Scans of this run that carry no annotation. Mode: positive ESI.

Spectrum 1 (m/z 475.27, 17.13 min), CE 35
#m/z	Relative
458.32	63
457.30	195
456.40	76
293.24	33
236.29	71
223.18	143
222.13	999
165.23	82

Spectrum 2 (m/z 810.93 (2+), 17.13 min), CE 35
#m/z	Relative
1222.65	38
1221.65	82
1166.69	43
1165.57	100
1164.66	193
1066.60	58
1065.61	110
995.50	35
994.54	40
794.33	38
793.36	79
788.82	91
787.98	134
737.54	201
736.67	999
728.67	35
723.25	61
722.43	125
681.11	140
680.11	662
671.36	35
666.63	130
665.83	93

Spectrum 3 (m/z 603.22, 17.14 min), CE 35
#m/z	Relative
587.27	100
586.29	602
585.21	999
583.36	31
558.38	60
557.36	186
429.22	115
412.27	95
411.18	642
409.11	47
340.95	178
339.24	71
338.24	76
337.19	61
324.12	47
323.14	425
298.13	42
297.22	354
295.15	67
251.21	36
250.14	89
249.20	37
187.09	39

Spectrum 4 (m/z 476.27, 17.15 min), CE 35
#m/z	Relative
458.39	83
457.33	222
456.34	52
293.27	33
236.19	71
223.25	154
222.12	999
165.08	82

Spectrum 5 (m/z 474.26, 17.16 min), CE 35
#m/z	Relative
458.47	49
457.35	251
456.30	83
293.31	38
236.24	66
223.24	120
222.19	999
165.15	103

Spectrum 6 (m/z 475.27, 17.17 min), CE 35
#m/z	Relative
458.31	49
457.27	201
456.34	65
293.26	33
236.20	70
223.18	126
222.16	999
165.13	92

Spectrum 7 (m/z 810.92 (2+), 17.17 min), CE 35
#m/z	Relative
1223.82	38
1222.68	132
1221.68	190
1166.76	80
1165.68	234
1164.61	308
1066.51	69
1065.48	148
994.54	71
794.07	56
793.15	127
789.10	92
788.15	310
738.03	68
737.09	999
736.36	937
728.46	45
727.70	111
723.47	111
722.59	254
681.05	210
680.06	904
671.88	34
667.15	61
666.12	320
555.40	36
538.37	42
308.30	70

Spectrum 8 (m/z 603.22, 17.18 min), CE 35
#m/z	Relative
587.30	151
586.28	682
585.23	999
558.34	70
557.33	306
544.33	57
497.18	43
469.08	43
429.25	122
412.18	58
411.09	355
409.20	73
342.11	34
341.23	211
340.61	41
339.23	91
338.27	82
337.12	63
324.15	112
323.12	595
298.16	34
297.15	202
295.19	84
250.16	85

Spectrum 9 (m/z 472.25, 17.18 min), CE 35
#m/z	Relative
455.33	48
454.29	35
453.32	71
452.28	32
401.28	37
382.29	46
371.36	31
223.27	107
222.20	999
165.12	79

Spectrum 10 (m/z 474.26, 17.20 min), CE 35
#m/z	Relative
458.35	52
457.31	174
456.32	64
236.12	61
223.26	135
222.19	999
165.02	80

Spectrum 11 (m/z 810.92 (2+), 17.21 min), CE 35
#m/z	Relative
1223.71	31
1222.65	60
1221.64	75
1166.56	51
1165.64	83
1164.59	162
1066.55	50
1065.57	85
995.51	32
994.53	43
793.70	59
792.78	38
788.71	77
787.92	53
737.59	181
736.65	999
727.73	58
722.69	131
681.53	49
680.56	357
679.86	349
667.04	52
666.18	162

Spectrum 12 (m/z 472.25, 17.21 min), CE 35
#m/z	Relative
455.24	96
454.25	47
453.31	62
452.43	53
401.35	48
383.33	34
382.26	67
371.31	62
223.20	93
222.16	999
165.11	64

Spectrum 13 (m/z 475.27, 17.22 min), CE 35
#m/z	Relative
458.31	62
457.29	219
456.32	70
293.37	31
236.21	63
223.15	169
222.16	999
165.23	78

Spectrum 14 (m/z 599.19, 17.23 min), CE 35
#m/z	Relative
510.82	98
408.27	44
407.20	221
390.23	47
338.11	158
337.13	999

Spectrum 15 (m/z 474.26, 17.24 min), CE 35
#m/z	Relative
458.40	43
457.33	160
456.35	73
455.36	67
310.38	36
293.26	32
236.30	67
223.16	124
222.14	999
165.11	90

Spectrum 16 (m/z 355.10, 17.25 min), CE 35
#m/z	Relative
163.10	999
145.15	37

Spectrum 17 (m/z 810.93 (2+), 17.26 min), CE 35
#m/z	Relative
1222.67	66
1221.71	71
1166.73	46
1165.60	137
1164.62	184
1066.54	52
1065.52	79
994.41	45
794.03	42
793.12	75
789.16	47
788.07	191
737.56	164
736.67	999
727.80	70
723.47	33
722.70	174
681.74	32
680.98	87
680.14	602
667.04	48
666.22	160
308.32	30

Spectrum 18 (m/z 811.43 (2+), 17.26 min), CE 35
#m/z	Relative
1222.63	82
1221.57	77
1166.56	38
1165.65	107
1164.57	170
1066.55	46
1065.57	71
994.66	49
793.54	95
789.12	34
788.09	177
737.66	213
736.62	999
727.71	68
722.67	120
681.04	112
680.09	494
666.98	32
666.16	203

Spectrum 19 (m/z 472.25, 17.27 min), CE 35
#m/z	Relative
462.94	33
461.88	80
456.34	192
455.34	823
454.34	397
453.32	120
452.31	75
435.24	37
402.31	32
401.41	164
399.34	31
398.23	59
397.17	125
384.39	79
383.29	201
382.31	81
381.20	59
371.18	39
310.33	121
293.27	34
223.31	128
222.16	999
220.20	33
165.07	78

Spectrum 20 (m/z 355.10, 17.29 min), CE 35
#m/z	Relative
163.06	999
145.17	34

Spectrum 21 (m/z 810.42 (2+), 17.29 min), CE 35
#m/z	Relative
1223.41	41
1222.65	75
1221.74	156
1166.65	103
1165.60	216
1164.58	300
1067.62	52
1066.55	71
1065.48	142
994.53	71
794.55	39
793.91	35
793.31	120
789.07	87
788.17	197
738.11	68
737.10	999
736.37	938
728.51	55
727.73	107
723.74	46
722.66	265
714.78	46
681.24	147
680.48	426
679.84	638
666.90	102
666.16	251
538.38	36
456.24	37
439.10	34
308.29	48

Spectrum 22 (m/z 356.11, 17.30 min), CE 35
#m/z	Relative
164.11	84
163.05	999

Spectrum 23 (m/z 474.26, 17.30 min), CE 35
#m/z	Relative
458.36	48
457.38	172
456.41	154
455.29	289
454.40	150
401.31	55
397.27	37
383.27	75
310.41	67
293.33	40
236.26	83
223.22	164
222.12	999
165.07	115

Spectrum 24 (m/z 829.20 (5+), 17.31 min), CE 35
#m/z	Relative
1305.31	69
1299.07	59
1263.81	123
1262.59	254
1256.56	197
1240.44	53
1224.62	106
1109.22	46
1009.00	120
1008.29	512
1007.49	831
1004.68	69
1003.32	559
1000.14	74
998.93	142
994.86	49
983.44	107
979.59	141
976.04	999
975.19	226
971.28	194
968.88	55
968.05	118
954.64	95
951.54	65
947.18	137
942.72	94
941.80	116
923.35	61
886.52	84
809.78	69
808.19	75
806.26	556
802.67	87
801.31	93
797.16	64

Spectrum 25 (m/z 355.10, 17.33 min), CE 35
#m/z	Relative
163.03	999
145.14	33

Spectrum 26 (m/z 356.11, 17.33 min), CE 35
#m/z	Relative
164.11	87
163.08	999

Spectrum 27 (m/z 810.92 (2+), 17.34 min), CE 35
#m/z	Relative
1222.70	50
1221.74	103
1166.71	37
1165.63	99
1164.56	180
1066.66	43
1065.57	73
994.54	41
794.47	32
793.48	34
789.12	37
788.14	153
738.12	54
737.49	171
736.67	999
728.48	36
727.76	67
723.02	97
722.38	78
681.25	68
680.11	569
667.04	34
666.18	176

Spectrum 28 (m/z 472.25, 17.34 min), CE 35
#m/z	Relative
458.31	31
457.33	188
456.31	357
455.29	496
454.41	192
401.28	63
397.28	65
384.29	59
383.17	70
311.32	43
310.35	95
293.21	78
236.26	75
223.19	141
222.17	999
165.09	105

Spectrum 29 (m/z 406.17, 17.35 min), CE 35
#m/z	Relative
388.15	41
260.24	108
259.18	999

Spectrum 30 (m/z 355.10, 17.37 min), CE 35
#m/z	Relative
163.07	999
145.16	32

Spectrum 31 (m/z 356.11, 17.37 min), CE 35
#m/z	Relative
164.06	66
163.08	999

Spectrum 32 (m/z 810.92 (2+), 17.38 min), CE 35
#m/z	Relative
1222.71	46
1221.75	66
1166.68	37
1165.58	76
1164.64	240
1066.49	71
1065.46	105
994.48	66
793.61	48
792.71	30
788.68	93
787.89	111
738.08	57
737.46	147
736.64	999
727.67	64
723.15	117
722.34	85
681.00	86
680.12	612
666.62	114
665.85	123

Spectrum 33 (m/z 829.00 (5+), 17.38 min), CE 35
#m/z	Relative
1305.46	115
1299.54	131
1263.59	156
1262.73	214
1262.04	221
1256.81	187
1225.42	158
1008.71	254
1007.88	999
1007.15	244
1003.45	402
1000.31	76
998.72	128
980.03	239
979.16	346
976.74	577
975.92	889
975.30	239
974.69	151
972.95	76
971.68	462
967.81	89
964.58	86
954.35	118
947.17	345
943.34	114
942.41	99
938.55	132
813.32	78
812.62	76
809.99	121
807.02	93
806.34	315
802.55	148
798.02	120
783.52	109

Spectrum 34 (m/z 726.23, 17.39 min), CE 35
#m/z	Relative
708.51	999
707.65	699
695.17	276
693.32	130
691.03	367
667.10	882
662.87	268
661.99	213
645.05	91
636.30	343
629.41	279
628.39	565
625.53	171
624.25	130
618.34	248
607.03	311
581.29	382
580.21	261
564.32	203
534.22	166
517.20	146
514.81	110
499.31	706
493.48	307
490.66	723
416.45	575
411.95	353
399.78	155
377.87	283
355.07	350
343.95	245
294.66	448
293.51	276
292.90	117
234.16	120
220.01	191

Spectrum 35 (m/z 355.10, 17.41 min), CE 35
#m/z	Relative
163.08	999
145.16	33

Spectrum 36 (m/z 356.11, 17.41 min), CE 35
#m/z	Relative
164.11	82
163.07	999

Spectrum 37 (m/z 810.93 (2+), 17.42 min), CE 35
#m/z	Relative
1223.59	44
1222.66	94
1221.60	140
1181.66	40
1166.63	86
1165.58	157
1164.54	310
1066.54	67
1065.52	125
994.48	73
794.54	56
793.63	87
788.93	61
788.19	229
737.17	999
736.41	833
727.99	92
723.54	56
722.63	230
682.02	32
681.06	172
680.04	772
666.89	45
666.11	242
626.18	32
308.35	43

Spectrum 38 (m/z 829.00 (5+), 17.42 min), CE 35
#m/z	Relative
1305.18	220
1299.52	78
1263.67	93
1262.91	209
1262.15	240
1256.99	116
1196.19	69
1114.67	77
1008.79	192
1008.14	565
1007.49	999
1003.86	290
1003.11	398
1000.39	127
999.27	230
994.73	69
979.73	192
979.00	349
977.15	278
976.36	383
975.73	831
974.71	240
972.40	106
964.89	146
954.52	112
947.21	195
942.53	130
937.54	78
935.37	65
809.99	95
806.37	658
803.94	70
802.89	162
801.24	88
800.15	142
785.66	77

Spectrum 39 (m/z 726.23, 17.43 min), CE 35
#m/z	Relative
710.50	696
709.58	247
707.76	476
706.72	609
704.28	326
698.41	163
691.69	58
690.71	254
680.18	110
661.23	225
658.29	271
643.68	124
636.59	696
635.40	380
634.50	69
630.69	260
621.74	112
607.61	811
595.03	210
579.85	999
577.87	74
573.77	71
572.33	123
570.89	270
564.28	350
563.41	289
543.90	95
467.21	338
417.32	129
408.67	342
384.54	137
371.41	839
354.85	824
274.75	174
247.16	64
213.48	779

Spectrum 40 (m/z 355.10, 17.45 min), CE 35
#m/z	Relative
163.10	999
145.16	37

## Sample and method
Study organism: Solanum melongena
Acquired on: LTQ-FT (Thermo Fisher Scientific)
Sample: tissue: fruit; organism: Solanum melongena; cultivar: Senryounigou
Data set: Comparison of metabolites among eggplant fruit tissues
